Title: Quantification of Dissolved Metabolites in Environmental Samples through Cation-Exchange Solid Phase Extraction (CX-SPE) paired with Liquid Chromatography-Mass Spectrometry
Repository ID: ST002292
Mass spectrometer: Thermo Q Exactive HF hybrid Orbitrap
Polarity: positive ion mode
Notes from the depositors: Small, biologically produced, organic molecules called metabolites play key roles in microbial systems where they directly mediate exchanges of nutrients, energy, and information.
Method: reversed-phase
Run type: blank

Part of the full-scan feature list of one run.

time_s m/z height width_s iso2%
53 141.959 8.8e5 16 -
53 159.969 7.4e5 15 -
54 146.092 1.9e6 1 -
54 153.074 2.5e7 2 2
54 171.084 2.3e7 2 -
54 230.048 2.3e7 2 4
54 116.071 1.4e7 2 -
54 154.077 2.1e6 2 -
54 172.088 1.9e6 2 -
54 195.027 1.4e6 2 -
54 194.118 1.5e7 2 -
54 95.050 6.2e6 169 -
54 268.154 5.7e6 2 -
54 100.113 2.9e6 2 -
54 138.055 2.5e6 2 -
54 98.097 1.7e6 1 -
54 118.123 1.1e6 2 -
54 132.102 9.0e5 2 -
54 222.079 8.9e5 2 -
54 98.061 6.4e5 3 -
54 126.092 5.9e5 3 -
55 166.086 5.8e6 2 -
55 284.186 5.7e6 2 -
55 124.040 2.8e6 1 -
55 158.154 2.1e6 2 -
55 252.160 1.8e6 2 -
55 216.033 9.3e5 2 -
55 204.033 8.5e5 1 -
55 182.081 6.1e5 2 -
55 202.017 2.9e7 2 4
55 117.041 2.1e7 1 -
55 96.045 1.3e7 2 -
55 224.128 4.5e6 2 -
55 139.050 1.1e6 2 -
55 215.037 8.9e5 1 -
55 403.027 8.7e5 2 -
55 208.097 8.3e5 3 -
55 196.097 7.0e5 2 -
55 165.066 6.6e5 2 -
55 298.165 6.5e5 3 -
55 105.049 5.8e5 2 -
55 116.035 1.2e7 2 -
55 144.102 1.1e7 2 -
55 202.180 1.1e7 2 -
55 142.086 3.6e6 2 -
55 322.017 2.0e6 2 6
55 238.074 1.7e6 2 -
55 125.060 1.7e6 2 -
55 124.076 1.6e6 2 -
55 403.042 1.4e6 2 -
55 482.000 1.0e6 2 -
55 337.989 9.7e5 2 -
55 270.170 9.1e5 2 -
55 563.026 7.0e5 2 -
55 104.043 7.0e5 2 -
55 219.044 6.9e5 2 -
55 340.028 6.5e5 2 -
56 136.062 1.3e6 2 -
56 140.034 1.1e6 2 -
56 222.113 1.0e6 2 -
56 363.044 9.7e5 2 -
56 174.113 5.0e6 2 -
56 114.055 1.8e6 2 -
56 97.077 1.6e6 2 -
56 132.066 6.9e5 2 -
56 151.097 4.5e6 2 -
56 196.154 2.1e6 2 -
56 152.071 2.1e6 3 -
56 173.079 1.8e6 2 -
56 168.123 1.4e6 2 -
56 128.107 1.3e6 3 -
56 99.045 1.0e6 2 -
56 107.050 8.7e5 2 -
57 180.102 9.1e5 3 -
57 130.086 1.2e6 2 -
57 138.055 8.2e5 2 -
58 225.033 3.6e6 2 4
58 266.175 2.5e6 3 -
58 187.079 1.1e6 4 -
58 208.133 6.8e6 4 -
58 268.154 3.3e6 2 -
58 190.107 8.7e5 4 -
58 158.118 1.9e7 2 -
59 125.986 5.9e6 6 -
59 176.554 1.1e6 176 -
59 102.971 6.6e5 5 -
59 188.128 9.7e5 3 -
59 282.170 3.8e6 3 -
59 143.997 3.2e6 6 -
59 240.123 1.2e6 3 -
60 156.066 9.8e5 2 -
60 110.060 9.1e5 4 -
60 111.039 6.8e5 18 -
60 210.113 6.8e5 4 -
61 169.032 1.8e6 2 -
61 222.112 1.2e6 3 -
61 126.092 9.3e5 2 -
61 341.012 2.3e6 4 -
62 364.028 3.5e6 4 5
62 210.149 3.2e6 2 -
62 183.048 2.9e6 3 -
62 121.040 1.3e6 2 -
62 259.100 8.9e5 3 -
62 139.050 7.9e5 3 -
62 137.023 7.3e5 2 -
62 369.007 5.9e5 4 -
62 220.027 5.9e5 3 -
62 323.001 5.5e6 4 5
62 500.995 2.5e6 4 9
62 317.996 6.5e5 4 -
63 338.973 1.8e6 4 3
63 100.113 1.5e6 3 -
63 250.144 1.4e6 2 -
63 156.138 9.6e5 4 -
63 299.985 7.3e5 5 -
63 329.018 5.8e5 4 -
63 273.089 2.8e6 2 -
63 156.102 8.4e5 3 -
63 142.123 1.0e6 4 -
64 252.160 1.0e6 3 -
64 152.071 1.8e6 3 -
64 200.128 6.6e5 4 -
64 195.123 1.2e7 2 -
64 240.181 4.2e6 2 -
64 217.105 3.3e6 2 -
64 212.149 1.1e6 2 44
64 274.111 8.7e5 3 -
64 258.080 5.9e5 2 -
65 254.139 8.7e5 3 -
65 131.075 4.3e7 2 -
65 137.046 3.4e6 2 -
65 135.047 1.8e6 2 -
65 146.555 1.4e6 2 -
65 228.059 6.2e5 2 -
65 238.180 5.9e5 3 -
65 256.054 1.0e6 2 -
66 128.071 1.7e6 3 -
66 222.149 1.6e6 6 -
66 111.044 8.5e5 3 -
66 146.081 8.3e5 3 -
67 128.131 1.6e6 1 -
67 213.095 1.1e6 4 -
67 174.137 4.4e6 3 -
67 128.131 2.1e6 2 -
68 166.086 1.0e6 3 -
68 168.138 9.1e5 4 -
68 348.033 6.2e5 3 -
69 307.006 1.1e6 3 -
69 201.094 6.5e5 12 -
69 96.045 1.6e6 3 -
70 202.144 1.2e6 5 -
70 208.133 7.4e5 4 -
70 141.037 8.5e5 6 -
73 114.092 1.1e6 5 -
73 135.102 2.6e6 3 -
74 131.974 9.6e5 196 -
74 247.136 1.4e6 4 4
76 214.143 7.3e5 3 -
76 149.023 8.3e5 6 -
77 124.076 1.0e6 4 -
78 158.118 1.1e7 3 -
78 98.061 9.0e5 3 -
78 194.118 4.3e7 3 1
78 172.133 9.2e5 5 -
78 250.144 8.3e5 3 -
78 135.044 7.0e5 3 -
78 134.060 6.0e5 3 -
79 143.107 6.2e5 3 -
79 239.149 8.3e6 3 1
79 284.207 3.5e6 3 -
79 256.176 3.2e6 3 2
79 261.131 2.3e6 3 -
79 264.160 6.0e5 3 -
80 100.076 5.7e6 3 -
81 115.076 7.2e5 4 -
82 321.022 2.6e6 3 4
82 362.048 1.4e6 3 6
82 339.033 9.4e5 3 -
82 497.036 6.4e5 2 -
82 267.134 5.9e5 3 -
82 184.133 2.3e7 3 -
82 336.994 9.7e5 3 7
82 166.086 5.9e5 3 -
83 247.136 9.4e5 3 -
83 126.092 3.2e7 4 -
83 108.081 6.0e5 4 -
84 208.133 6.2e5 6 -
85 182.154 7.3e5 6 -
85 259.148 1.2e6 113 -
85 156.113 5.9e5 3 -
86 230.048 1.0e6 3 5
87 117.103 7.6e5 3 -
87 172.133 4.3e6 6 -
87 236.165 7.0e5 5 -
88 142.086 8.4e5 3 -
88 182.985 1.5e6 591 -
88 202.144 6.5e5 4 -
89 113.964 3.2e6 247 -
89 252.196 7.2e5 3 -
89 130.008 6.7e5 308 -
90 198.149 2.0e6 3 -
91 128.107 1.5e6 10 -
92 210.149 1.7e6 4 -
92 138.091 6.6e5 3 -
94 170.118 7.0e6 3 -
94 107.050 8.9e5 3 -
94 216.159 8.2e5 4 -
97 245.186 2.5e7 3 1
98 114.092 3.0e7 4 -
98 110.060 1.3e6 3 -
98 300.202 6.8e6 3 1
98 283.175 3.4e6 3 -
98 115.095 1.9e6 4 -
99 198.149 1.1e7 3 1
99 328.233 2.1e6 3 -
99 305.157 2.1e6 4 -
99 113.006 7.1e5 3 -
99 228.105 8.6e5 4 -
100 229.126 1.0e6 5 -
101 182.118 9.8e5 4 -
101 258.116 6.6e5 4 -
101 264.069 5.0e7 3 4
102 286.051 1.5e6 3 5
102 302.196 2.1e6 3 -
102 111.044 7.0e5 3 -
102 294.207 6.0e5 5 -
102 102.092 1.3e6 5 -
103 264.196 7.5e5 3 -
103 112.076 7.6e5 4 -
105 184.133 6.7e6 4 1
106 215.110 6.3e5 5 -
110 138.055 1.0e6 3 -
112 112.076 7.7e5 4 -
115 172.133 2.4e6 3 -
115 122.097 7.9e5 7 -
116 140.107 8.7e7 7 -
119 159.113 8.0e5 4 -
119 228.069 6.7e5 293 -
120 155.070 6.4e5 3 -
121 151.091 7.6e5 1 -
122 151.091 2.3e6 3 -
122 149.023 1.8e6 6 -
122 228.105 1.6e6 5 5
123 169.102 2.8e6 3 -
123 168.096 8.6e5 3 -
123 150.085 8.8e5 4 -
125 198.149 2.4e6 6 -
126 142.123 1.6e6 9 -
126 158.003 1.4e6 22 -
126 122.060 6.5e6 3 -
127 344.228 4.9e6 4 1
127 327.202 1.0e6 4 -
127 372.260 8.6e5 4 -
127 349.184 1.5e6 4 -
130 212.165 3.2e6 4 -
130 170.118 6.9e5 4 -
131 186.149 6.5e6 12 -
133 210.149 1.1e6 4 -
134 208.133 8.8e5 5 -
142 198.149 2.1e6 9 -
142 116.107 1.0e6 4 -
142 98.513 1.5e6 227 -
143 127.021 6.3e5 4 6
145 124.076 2.1e6 7 -
149 186.149 2.6e6 5 -
149 158.003 1.4e6 9 -
150 184.133 3.1e7 4 -
153 125.060 8.9e6 5 -
157 174.113 6.9e6 5 1
158 126.092 8.3e5 5 -
158 127.021 1.5e6 5 4
166 168.138 1.0e6 11 -
167 154.123 1.8e6 28 -
168 388.254 2.4e6 5 -
168 393.210 9.9e5 5 -
168 156.138 6.8e5 39 -
170 226.090 6.4e6 6 4
172 184.133 2.2e7 4 1
173 158.003 1.3e6 36 -
173 208.133 7.3e5 5 -
175 186.149 2.1e6 5 -
176 128.107 6.9e5 7 -
178 163.133 2.4e7 5 -
178 185.115 6.3e6 4 1
178 208.191 6.0e6 5 1
178 180.160 3.0e6 4 -
178 107.071 2.6e6 5 -
183 150.085 5.8e5 4 -
183 196.091 6.9e5 4 -
191 292.100 1.2e6 4 5
191 200.165 2.7e6 23 -
194 123.044 2.8e6 5 -
197 168.138 1.3e6 16 -
197 145.076 1.1e6 368 -
199 202.086 1.0e6 4 -
201 138.091 9.5e6 10 -
201 135.097 7.5e5 4 -
205 180.102 8.7e5 5 -
205 226.180 1.6e6 6 -
206 300.069 1.1e7 4 4
206 158.003 1.3e6 65 -
206 142.123 9.2e5 5 -
212 163.039 6.1e5 5 -
214 251.185 1.1e6 8 -
214 300.069 1.2e8 4 4
214 322.051 4.6e6 4 4
214 273.167 1.1e6 8 -
214 210.538 8.5e5 3 -
214 231.051 7.5e5 3 -
215 90.526 1.4e6 249 -
215 219.543 8.7e5 3 -
218 316.064 1.1e6 3 4
219 274.144 6.0e5 4 -
219 432.281 1.8e6 4 3
220 437.236 6.4e5 5 -
220 226.180 2.3e6 6 -
224 217.107 2.1e6 4 -
224 141.037 7.8e5 5 5
224 262.165 7.2e5 4 -
226 124.076 8.7e5 4 -
227 168.138 8.5e6 13 -
227 169.142 8.8e5 13 -
227 126.092 6.6e5 10 -
228 139.075 2.9e7 5 -
229 121.065 7.7e6 5 -
230 316.064 7.1e5 3 -
232 300.069 1.9e7 3 4
233 322.051 7.2e5 4 -
234 183.078 3.3e6 4 -
234 98.985 1.1e6 4 -
234 170.118 6.5e5 3 -
235 146.060 1.5e6 5 -
235 141.037 1.2e6 5 4
241 137.060 5.3e6 4 -
241 200.165 1.4e6 8 -
242 226.180 3.2e6 5 -
246 144.138 4.5e6 5 -
250 476.307 1.2e6 4 -
252 313.049 1.5e6 3 4
253 177.091 9.0e5 5 -
253 206.118 9.3e5 4 -
254 383.153 4.0e6 2 3
257 149.060 8.3e5 3 -
258 162.091 1.8e6 6 -
259 226.180 1.5e6 5 -
260 182.154 9.6e6 8 1
261 200.165 6.6e5 4 -
261 148.076 7.3e6 4 -
261 144.982 1.6e6 4 42
262 409.005 1.2e6 3 7
264 224.128 1.4e6 4 -
266 168.138 3.0e6 14 -
268 328.100 2.1e6 3 4
268 177.127 6.5e5 4 -
269 172.076 2.6e6 4 -
269 206.118 1.0e6 4 -
270 214.180 8.8e5 37 -
272 370.075 8.6e5 3 6
274 183.157 8.4e5 10 -
275 158.003 1.2e6 4 -
275 152.107 1.3e7 7 -
276 274.180 8.6e5 4 -
278 158.003 1.2e6 2 -
281 244.100 2.3e6 3 4
281 180.102 6.1e5 4 -
284 328.100 4.1e6 3 4
285 166.086 2.8e6 3 -
289 160.076 2.2e7 4 -
289 194.154 5.9e5 10 -
290 328.100 5.6e6 3 4
291 153.091 9.7e5 4 -
291 250.180 6.8e5 5 -
293 226.180 8.4e5 5 -
294 182.154 5.7e7 6 1
294 140.107 4.3e6 6 -
294 151.055 3.2e6 4 -
294 171.568 2.2e6 3 -
295 181.102 1.8e7 3 1
295 134.090 4.3e6 3 5
295 135.097 2.7e6 3 -
295 133.084 2.1e6 3 -
295 265.055 8.4e5 4 -
295 306.081 7.2e5 4 -
295 363.301 6.1e5 5 -
295 180.096 1.6e6 3 -
296 171.149 3.5e7 5 -
298 153.091 2.5e6 4 -
300 177.055 1.4e6 4 -
302 240.196 1.0e6 5 -
303 160.076 1.3e7 4 -
304 309.227 2.2e6 6 -
304 326.254 8.6e5 6 -
304 331.209 1.6e6 6 -
304 135.081 1.0e7 5 -
307 149.023 1.0e6 4 -
308 155.060 7.1e5 3 -
308 288.196 6.8e5 6 -
309 162.091 1.5e6 4 -
309 155.053 2.0e6 6 -
310 150.091 5.9e5 4 -
